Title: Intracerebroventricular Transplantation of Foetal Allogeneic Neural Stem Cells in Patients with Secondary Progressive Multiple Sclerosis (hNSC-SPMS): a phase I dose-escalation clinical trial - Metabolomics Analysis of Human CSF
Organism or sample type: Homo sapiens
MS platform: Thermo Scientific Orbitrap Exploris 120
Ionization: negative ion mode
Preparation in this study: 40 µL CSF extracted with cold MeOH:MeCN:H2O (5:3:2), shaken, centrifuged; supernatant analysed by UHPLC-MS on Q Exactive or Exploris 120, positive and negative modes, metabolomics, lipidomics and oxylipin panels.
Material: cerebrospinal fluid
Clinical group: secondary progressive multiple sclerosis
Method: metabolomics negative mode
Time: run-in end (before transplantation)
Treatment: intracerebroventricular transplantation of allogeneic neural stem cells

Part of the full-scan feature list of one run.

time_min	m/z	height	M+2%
2.92	593.3733	5.1e5	-
2.92	613.0756	4.2e5	-
2.92	611.3837	3.7e5	-
2.92	299.0987	3.2e5	-
2.92	614.0765	2.8e5	-
2.92	136.8629	2.6e5	-
2.92	752.5590	2.5e5	-
2.92	316.0745	2.5e5	-
2.92	557.4783	2.1e5	-
2.92	589.3363	1.6e5	-
2.92	615.0724	1.6e5	-
2.92	597.5103	1.5e5	-
2.92	156.9123	1.1e5	-
2.92	240.0771	9.8e4	-
2.92	827.5640	9.2e4	-
2.92	121.0296	8.6e4	-
2.92	816.5326	8.4e4	-
2.92	768.5318	8.3e4	-
2.92	257.1758	8.1e4	-
2.92	159.0663	7.6e4	-
2.92	428.2033	7.4e4	-
2.92	121.0156	6.7e4	-
2.93	748.1475	1.4e6	44
2.93	867.1868	1.3e6	-
2.93	371.0659	1.2e6	14
2.93	311.1687	1.2e6	-
2.93	572.1119	9.3e5	-
2.93	325.1844	8.7e5	-
2.93	524.1119	6.8e5	-
2.93	870.1864	6.7e5	-
2.93	297.1531	4.6e5	-
2.93	443.2420	4.1e5	-
2.93	536.3807	3.4e5	-
2.93	802.5605	3.0e5	-
2.93	587.3393	2.9e5	-
2.93	797.1262	2.5e5	-
2.93	166.9937	2.0e5	-
2.93	588.3421	1.8e5	-
2.93	649.1073	1.8e5	-
2.93	445.2393	1.7e5	-
2.93	663.1045	1.6e5	-
2.93	449.2945	1.5e5	-
2.93	277.1843	1.4e5	-
2.93	881.0826	1.3e5	-
2.93	805.0840	1.3e5	-
2.93	309.1742	1.3e5	-
2.93	293.1793	1.3e5	-
2.93	569.3288	1.3e5	-
2.93	269.2122	9.7e4	-
2.93	820.5624	9.1e4	-
2.93	702.5969	8.9e4	-
2.93	465.1102	7.7e4	-
2.93	834.1897	7.7e4	-
2.93	357.1045	7.6e4	-
2.93	567.0881	7.0e4	-
2.93	129.0194	6.7e4	-
2.93	501.0863	2.9e5	-
2.93	956.1515	1.9e5	72
2.93	132.9002	1.8e5	-
2.93	441.2631	1.5e5	-
2.93	419.1518	1.0e5	-
2.94	136.8917	9.6e5	-
2.94	929.1328	6.8e5	88
2.94	135.8948	3.4e5	-
2.94	275.0543	2.1e5	-
2.94	341.1740	1.9e5	-
2.94	448.0638	1.3e5	-
2.94	118.9183	8.9e4	-
2.94	573.1084	1.3e6	-
2.94	132.8679	1.0e6	-
2.94	118.9328	7.1e5	-
2.94	89.0244	5.7e5	-
2.94	933.1294	2.9e5	-
2.94	423.0741	2.1e5	-
2.94	103.0401	1.8e5	-
2.94	403.3248	1.8e5	-
2.94	647.1097	1.7e5	-
2.94	830.5915	1.5e5	-
2.94	826.5603	1.3e5	-
2.94	161.9136	1.3e5	-
2.94	882.0839	1.2e5	-
2.94	299.0808	1.2e5	-
2.94	393.2960	1.1e5	-
2.94	576.1069	1.1e5	-
2.94	599.1312	1.1e5	-
2.94	119.9329	9.3e4	-
2.94	629.0989	8.7e4	-
2.94	72.9931	8.5e4	-
2.94	285.0652	8.3e4	-
2.94	537.3832	7.5e4	-
2.94	133.9918	7.5e4	-
2.94	541.1425	7.4e4	-
2.94	173.0455	7.3e4	-
2.94	266.1513	7.3e4	-
2.95	87.0088	2.6e5	-
2.95	101.0244	2.2e5	-
2.95	898.1533	9.0e4	-
2.95	392.3172	8.5e4	-
2.95	218.8521	7.1e4	-
2.95	367.2617	9.5e5	-
